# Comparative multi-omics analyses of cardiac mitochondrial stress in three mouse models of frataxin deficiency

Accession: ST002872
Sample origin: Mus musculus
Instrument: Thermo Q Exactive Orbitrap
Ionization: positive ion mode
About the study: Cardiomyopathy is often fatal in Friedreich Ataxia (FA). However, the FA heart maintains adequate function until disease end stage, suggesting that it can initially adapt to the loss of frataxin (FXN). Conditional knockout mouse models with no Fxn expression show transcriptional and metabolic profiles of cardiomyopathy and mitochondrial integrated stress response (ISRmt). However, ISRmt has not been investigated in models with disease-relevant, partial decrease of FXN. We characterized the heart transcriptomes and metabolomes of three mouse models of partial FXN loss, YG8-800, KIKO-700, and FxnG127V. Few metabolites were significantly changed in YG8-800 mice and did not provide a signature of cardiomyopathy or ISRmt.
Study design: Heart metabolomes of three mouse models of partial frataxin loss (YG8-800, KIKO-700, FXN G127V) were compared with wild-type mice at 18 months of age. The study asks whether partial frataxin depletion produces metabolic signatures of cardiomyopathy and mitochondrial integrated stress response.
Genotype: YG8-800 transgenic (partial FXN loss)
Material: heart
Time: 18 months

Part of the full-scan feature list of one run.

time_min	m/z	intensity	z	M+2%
10.03	74.060	3.0e5	-	-
10.03	132.101	2.8e5	-	-
10.03	754.372	1.3e5	-	-
10.05	678.336	4.2e5	-	-
10.05	115.069	4.1e5	-	-
10.05	376.175	3.8e5	-	-
10.05	184.090	3.6e5	-	-
10.05	190.130	3.0e5	-	-
10.05	132.049	1.6e5	-	-
10.05	138.055	1.2e5	-	-
10.05	272.017	8.8e4	-	-
10.05	100.112	8.3e4	-	-
10.05	82.048	8.0e4	-	-
10.07	102.055	4.0e5	-	-
10.07	383.147	2.8e5	-	-
10.07	201.117	2.1e5	-	-
10.07	307.109	1.2e5	-	-
10.07	325.154	1.1e5	-	-
10.07	169.079	9.7e4	-	-
10.07	127.032	9.2e4	-	-
10.07	389.345	9.1e4	-	-
10.07	215.157	8.0e4	-	-
10.07	115.063	8.0e4	-	-
10.07	231.093	3.0e4	-	-
10.09	129.066	3.2e5	-	-
10.09	176.040	1.8e5	-	-
10.09	410.142	1.8e5	-	-
10.09	177.123	1.4e5	-	-
10.09	229.227	1.1e5	-	-
10.09	432.124	1.1e5	-	-
10.09	86.096	7.9e4	-	-
10.09	759.221	3.0e4	-	-
10.11	287.145	3.3e5	1	-
10.11	230.186	3.0e5	1	-
10.11	234.077	2.7e5	-	-
10.11	200.040	1.7e5	-	-
10.11	301.055	1.3e5	-	-
10.11	91.052	1.0e5	-	-
10.11	279.073	9.3e4	-	-
10.11	213.072	6.8e4	-	-
10.11	89.071	3.0e4	-	-
10.11	101.022	2.7e4	-	-
10.13	169.985	3.4e5	-	-
10.13	157.074	3.0e5	-	-
10.13	404.087	1.2e5	-	-
10.13	247.128	7.1e4	-	-
10.13	295.000	7.0e4	-	-
10.13	225.072	6.2e4	-	-
10.13	316.982	5.7e4	-	-
10.13	529.102	2.9e4	-	-
10.15	246.181	2.5e5	1	-
10.15	420.014	1.3e5	-	-
10.15	85.028	1.2e5	-	-
10.15	203.114	1.2e5	-	-
10.15	142.086	1.0e5	-	-
10.15	128.070	9.1e4	-	-
10.15	199.180	8.4e4	-	-
10.15	112.050	8.4e4	-	-
10.15	127.086	8.3e4	-	-
10.15	115.095	7.4e4	-	-
10.15	117.066	6.5e4	-	-
10.15	113.071	6.2e4	-	-
10.15	195.122	5.7e4	-	-
10.15	163.115	5.4e4	-	-
10.17	269.039	2.6e5	-	-
10.17	465.098	2.4e5	-	-
10.17	105.042	1.6e5	-	-
10.17	795.055	8.4e4	-	-
10.17	144.102	6.7e4	-	-
10.17	314.032	6.5e4	-	-
10.17	367.164	6.3e4	-	-
10.17	211.012	6.0e4	-	-
10.17	139.086	4.9e4	-	-
10.17	222.055	4.9e4	-	-
10.17	100.039	4.4e4	-	-
10.19	108.011	1.7e5	-	-
10.19	648.061	1.2e5	1	-
10.19	507.120	9.2e4	-	-
10.19	273.018	9.2e4	-	-
10.19	155.081	6.7e4	-	-
10.19	102.066	6.5e4	-	-
10.19	114.055	6.1e4	-	-
10.19	715.126	5.9e4	-	-
10.19	213.123	5.9e4	-	-
10.19	159.157	5.7e4	-	-
10.19	228.053	5.6e4	-	-
10.19	248.169	5.1e4	-	-
10.19	291.702	4.8e4	-	-
10.19	157.133	3.9e4	-	-
10.19	261.101	2.3e4	-	-
10.21	99.055	6.1e4	-	-
10.21	497.086	5.9e4	-	-
10.21	387.035	5.7e4	-	-
10.21	372.072	5.7e4	-	-
10.21	166.051	5.4e4	-	-
10.21	337.099	5.3e4	-	-
10.21	172.169	4.4e4	-	-
10.21	167.092	3.6e4	-	-
10.23	186.123	1.2e5	-	-
10.23	166.097	8.6e4	-	-
